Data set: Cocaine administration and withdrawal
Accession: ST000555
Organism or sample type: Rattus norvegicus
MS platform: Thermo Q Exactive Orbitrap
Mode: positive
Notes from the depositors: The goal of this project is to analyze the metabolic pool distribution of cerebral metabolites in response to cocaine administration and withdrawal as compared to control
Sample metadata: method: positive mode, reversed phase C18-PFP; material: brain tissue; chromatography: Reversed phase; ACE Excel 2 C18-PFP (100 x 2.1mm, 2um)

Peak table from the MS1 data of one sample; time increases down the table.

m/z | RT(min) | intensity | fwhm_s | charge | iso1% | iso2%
889.2 | 3.80 | 9.8e4 | 2 | 1 | 51 | -
849.3 | 3.80 | 9.3e4 | 3 | 1 | 41 | -
848.2 | 3.80 | 6.5e4 | 3 | - | - | -
958.0 | 3.81 | 3.2e4 | 2 | - | - | -
902.1 | 3.81 | 3.0e4 | 7 | - | - | -
606.5 | 3.81 | 5.1e4 | 3 | - | - | -
271.3 | 3.81 | 3.3e4 | 3 | - | - | -
947.0 | 3.81 | 2.7e4 | 3 | - | - | -
314.3 | 3.81 | 2.7e4 | 3 | - | - | -
872.6 | 3.82 | 7.0e4 | 5 | 1 | 49 | -
875.9 | 3.82 | 5.9e4 | 3 | - | - | -
193.2 | 3.82 | 5.7e4 | 4 | - | - | -
340.4 | 3.82 | 5.2e4 | 4 | - | - | -
929.9 | 3.82 | 4.9e4 | 3 | - | - | -
846.5 | 3.82 | 4.6e4 | 3 | - | - | -
871.6 | 3.82 | 3.6e4 | 5 | - | - | -
962.4 | 3.82 | 3.1e4 | 2 | - | - | -
131.2 | 3.82 | 2.9e4 | 24 | - | - | -
374.2 | 3.82 | 2.9e4 | 5 | - | - | -
165.1 | 3.83 | 8.7e4 | 3 | - | - | -
874.8 | 3.83 | 6.2e4 | 3 | - | - | -
864.6 | 3.83 | 5.9e4 | 2 | - | - | -
858.7 | 3.83 | 4.6e4 | 4 | - | - | -
755.9 | 3.83 | 3.3e4 | 3 | - | - | -
272.1 | 3.83 | 3.0e4 | 5 | - | - | -
461.2 | 3.83 | 2.9e4 | 2 | - | - | -
458.9 | 3.83 | 8.9e4 | 2 | 1 | 39 | -
228.1 | 3.83 | 6.9e4 | 3 | - | - | -
469.9 | 3.83 | 6.7e4 | 2 | - | - | -
779.8 | 3.83 | 6.6e4 | 3 | - | - | -
455.4 | 3.83 | 5.8e4 | 2 | 1 | 25 | -
230.1 | 3.83 | 5.6e4 | 4 | - | - | -
869.5 | 3.83 | 3.1e4 | 3 | - | - | -
450.3 | 3.84 | 4.7e4 | 2 | - | - | -
952.2 | 3.84 | 3.9e4 | 4 | - | - | -
744.5 | 3.84 | 2.7e4 | 3 | 1 | 56 | -
351.1 | 3.85 | 5.4e4 | 2 | - | - | -
857.7 | 3.85 | 4.7e4 | 3 | - | - | -
953.0 | 3.85 | 4.2e4 | 3 | - | - | -
316.2 | 3.85 | 3.5e4 | 3 | - | - | -
216.2 | 3.85 | 3.4e4 | 5 | - | - | -
350.3 | 3.85 | 2.8e4 | 2 | - | - | -
317.2 | 3.86 | 7.2e4 | 2 | - | - | -
333.2 | 3.86 | 8.5e4 | 2 | - | - | -
206.2 | 3.86 | 8.2e4 | 3 | - | - | -
716.7 | 3.86 | 6.6e4 | 2 | - | - | -
725.2 | 3.86 | 6.4e4 | 3 | - | - | -
157.2 | 3.86 | 5.3e4 | 4 | - | - | -
189.0 | 3.86 | 4.3e4 | 3 | - | - | -
355.3 | 3.86 | 3.2e4 | 2 | - | - | -
850.2 | 3.87 | 8.3e4 | 2 | - | - | -
179.2 | 3.87 | 3.4e4 | 7 | - | - | -
966.1 | 3.87 | 2.8e4 | 3 | - | - | -
628.3 | 3.88 | 7.3e4 | 4 | - | - | -
491.9 | 3.88 | 6.3e4 | 2 | - | - | -
482.1 | 3.88 | 5.0e4 | 2 | 1 | 43 | -
799.7 | 3.88 | 2.8e4 | 3 | 1 | 37 | -
480.8 | 3.88 | 1.1e5 | 2 | - | - | -
325.3 | 3.88 | 8.8e4 | 2 | 1 | 23 | -
334.2 | 3.88 | 8.4e4 | 3 | - | - | -
472.3 | 3.88 | 8.1e4 | 2 | - | - | -
402.1 | 3.88 | 7.2e4 | 2 | - | - | -
352.1 | 3.88 | 6.7e4 | 2 | 1 | 35 | 22
635.2 | 3.88 | 5.8e4 | 4 | - | - | -
650.5 | 3.88 | 5.7e4 | 3 | - | - | -
960.4 | 3.88 | 5.4e4 | 2 | - | - | -
634.4 | 3.88 | 4.7e4 | 2 | - | - | -
652.8 | 3.88 | 4.7e4 | 2 | 1 | 54 | -
412.2 | 3.88 | 4.5e4 | 2 | - | - | -
920.7 | 3.88 | 4.4e4 | 2 | - | - | -
931.8 | 3.88 | 3.8e4 | 2 | - | - | -
777.0 | 3.88 | 3.8e4 | 2 | - | - | -
714.1 | 3.88 | 3.7e4 | 3 | - | - | -
411.2 | 3.88 | 3.6e4 | 3 | - | - | -
403.1 | 3.88 | 3.3e4 | 3 | - | - | -
134.3 | 3.88 | 3.2e4 | 4 | - | - | -
419.1 | 3.88 | 3.1e4 | 2 | - | - | -
765.6 | 3.88 | 2.8e4 | 4 | - | - | -
636.8 | 3.88 | 2.8e4 | 2 | - | - | -
418.0 | 3.88 | 2.7e4 | 2 | - | - | -
631.9 | 3.88 | 2.7e4 | 2 | - | - | -
624.9 | 3.89 | 1.2e5 | 2 | - | - | -
620.9 | 3.89 | 9.3e4 | 2 | 1 | 60 | -
619.9 | 3.89 | 8.8e4 | 2 | - | - | -
401.1 | 3.89 | 7.6e4 | 3 | - | - | -
921.3 | 3.89 | 5.6e4 | 2 | 1 | 71 | -
656.0 | 3.89 | 5.2e4 | 2 | 1 | 66 | -
410.2 | 3.89 | 5.2e4 | 3 | - | - | -
404.1 | 3.89 | 5.1e4 | 3 | - | - | -
601.2 | 3.89 | 5.0e4 | 2 | - | - | -
925.9 | 3.89 | 4.9e4 | 2 | 1 | 85 | -
781.0 | 3.89 | 4.1e4 | 3 | - | - | -
929.8 | 3.89 | 3.7e4 | 3 | - | - | -
712.8 | 3.89 | 3.5e4 | 2 | - | - | -
919.4 | 3.89 | 3.4e4 | 2 | 1 | 56 | -
400.3 | 3.89 | 3.4e4 | 2 | - | - | -
924.7 | 3.89 | 3.2e4 | 3 | - | - | -
406.1 | 3.89 | 3.0e4 | 2 | - | - | -
387.2 | 3.89 | 2.8e4 | 3 | - | - | -
391.1 | 3.89 | 2.7e4 | 5 | - | - | -
197.1 | 3.90 | 8.3e4 | 3 | - | - | -
455.4 | 3.90 | 4.0e4 | 2 | - | - | -
918.2 | 3.90 | 2.9e4 | 5 | - | - | -
415.1 | 3.90 | 2.7e4 | 2 | - | - | -
413.3 | 3.90 | 2.7e4 | 2 | - | - | -
330.1 | 3.90 | 3.0e4 | 4 | - | - | -
846.8 | 3.91 | 6.5e4 | 4 | - | - | -
190.1 | 3.91 | 3.4e4 | 3 | - | - | -
972.9 | 3.92 | 9.9e4 | 3 | - | - | -
848.0 | 3.92 | 8.6e4 | 3 | - | - | -
849.0 | 3.92 | 8.3e4 | 3 | - | - | -
846.0 | 3.92 | 7.3e4 | 3 | - | - | -
832.7 | 3.92 | 6.3e4 | 2 | - | - | -
842.1 | 3.92 | 4.7e4 | 6 | 1 | 54 | -
836.6 | 3.92 | 4.7e4 | 3 | - | - | -
335.2 | 3.92 | 4.4e4 | 2 | - | - | -
504.4 | 3.92 | 3.5e4 | 3 | 1 | 21 | -
855.6 | 3.92 | 3.3e4 | 3 | - | - | -
851.3 | 3.92 | 2.8e4 | 2 | - | - | -
951.1 | 3.92 | 2.7e4 | 3 | - | - | -
975.8 | 3.93 | 7.7e4 | 4 | - | - | -
164.1 | 3.93 | 7.6e4 | 9 | - | - | -
502.8 | 3.93 | 7.2e4 | 2 | 1 | 54 | -
146.3 | 3.93 | 6.9e4 | 8 | - | - | -
494.5 | 3.93 | 6.3e4 | 2 | - | - | -
222.2 | 3.93 | 5.2e4 | 7 | - | - | -
849.4 | 3.93 | 5.1e4 | 3 | - | - | -
833.4 | 3.93 | 4.9e4 | 3 | - | - | -
672.6 | 3.93 | 4.4e4 | 6 | 1 | 38 | -
942.3 | 3.93 | 3.3e4 | 5 | - | - | -
798.5 | 3.93 | 2.7e4 | 5 | - | - | -
224.1 | 3.93 | 4.6e4 | 3 | - | - | -
854.0 | 3.93 | 2.9e4 | 5 | - | - | -
791.9 | 3.93 | 2.7e4 | 4 | 1 | 73 | -
147.1 | 3.94 | 1.3e5 | 8 | - | - | -
795.5 | 3.94 | 5.2e4 | 2 | 1 | 54 | -
974.8 | 3.94 | 3.7e4 | 6 | - | - | -
985.1 | 3.94 | 3.7e4 | 5 | - | - | -
895.2 | 3.94 | 3.7e4 | 3 | - | - | -
835.5 | 3.94 | 3.2e4 | 3 | - | - | -
966.5 | 3.94 | 3.0e4 | 3 | 1 | 84 | -
811.2 | 3.94 | 3.0e4 | 3 | 1 | 73 | -
983.1 | 3.94 | 2.9e4 | 5 | - | - | -
879.5 | 3.94 | 2.7e4 | 7 | - | - | -
973.8 | 3.94 | 2.6e4 | 4 | - | - | -
965.1 | 3.95 | 6.0e4 | 3 | - | - | -
900.9 | 3.95 | 5.9e4 | 4 | 1 | 65 | -
963.8 | 3.95 | 5.5e4 | 3 | - | - | -
211.2 | 3.95 | 5.4e4 | 3 | - | - | -
177.0 | 3.95 | 4.9e4 | 56 | - | - | -
904.5 | 3.95 | 4.0e4 | 4 | - | - | -
854.9 | 3.95 | 3.7e4 | 2 | - | - | -
939.6 | 3.95 | 3.5e4 | 3 | - | - | -
789.8 | 3.95 | 3.4e4 | 3 | - | - | -
907.5 | 3.95 | 3.4e4 | 4 | 1 | 71 | -
694.5 | 3.95 | 2.9e4 | 4 | - | - | -
284.1 | 3.95 | 2.9e4 | 3 | - | - | -
274.1 | 3.95 | 2.9e4 | 3 | - | - | -
997.0 | 3.95 | 2.8e4 | 3 | - | - | -
906.4 | 3.95 | 2.8e4 | 3 | - | - | -
840.8 | 3.95 | 2.7e4 | 4 | - | - | -
961.7 | 3.95 | 2.7e4 | 5 | - | - | -
306.2 | 3.96 | 9.3e4 | 3 | 1 | 25 | -
159.2 | 3.96 | 7.2e4 | 3 | - | - | -
987.2 | 3.96 | 5.6e4 | 3 | - | - | -
897.9 | 3.96 | 3.6e4 | 3 | - | - | -
276.1 | 3.96 | 2.9e4 | 3 | - | - | -
976.5 | 3.96 | 2.8e4 | 2 | - | - | -
906.9 | 3.96 | 2.8e4 | 2 | - | - | -
896.2 | 3.96 | 9.6e4 | 3 | - | - | -
900.4 | 3.96 | 8.9e4 | 3 | - | - | -
95.2 | 3.96 | 8.2e4 | 3 | - | - | -
97.9 | 3.96 | 8.2e4 | 111 | - | - | -
887.1 | 3.96 | 5.8e4 | 4 | 1 | 43 | -
972.1 | 3.96 | 4.1e4 | 4 | - | - | -
516.3 | 3.96 | 3.9e4 | 4 | - | - | -
524.9 | 3.97 | 1.1e5 | 2 | 1 | 32 | 24
294.1 | 3.97 | 6.7e4 | 3 | - | - | -
317.2 | 3.97 | 5.5e4 | 2 | - | - | -
902.9 | 3.97 | 5.1e4 | 6 | 1 | 62 | -
536.0 | 3.97 | 5.0e4 | 2 | 1 | 46 | -
841.6 | 3.97 | 4.6e4 | 3 | - | - | -
986.4 | 3.97 | 4.2e4 | 3 | - | - | -
902.4 | 3.97 | 3.1e4 | 2 | - | - | -
853.3 | 3.97 | 3.1e4 | 4 | - | - | -
330.1 | 3.97 | 2.9e4 | 3 | - | - | -
891.1 | 3.97 | 2.7e4 | 4 | - | - | -
319.3 | 3.97 | 2.7e4 | 4 | - | - | -
830.7 | 3.98 | 4.4e4 | 2 | 1 | 42 | -
220.1 | 3.98 | 1.2e5 | 3 | 1 | 24 | -
203.1 | 3.98 | 5.8e4 | 6 | - | - | -
305.1 | 3.98 | 5.5e4 | 2 | - | - | -
225.1 | 3.98 | 3.2e4 | 4 | - | - | -
546.9 | 4.01 | 8.7e4 | 2 | - | - | -
242.0 | 4.01 | 5.1e4 | 3 | - | - | -
548.2 | 4.01 | 4.4e4 | 2 | 1 | 45 | -
557.9 | 4.01 | 3.5e4 | 2 | - | - | -
688.8 | 4.01 | 2.6e4 | 3 | - | - | -
94.3 | 4.02 | 4.0e4 | 14 | - | - | -
498.4 | 4.02 | 3.2e4 | 4 | - | - | -
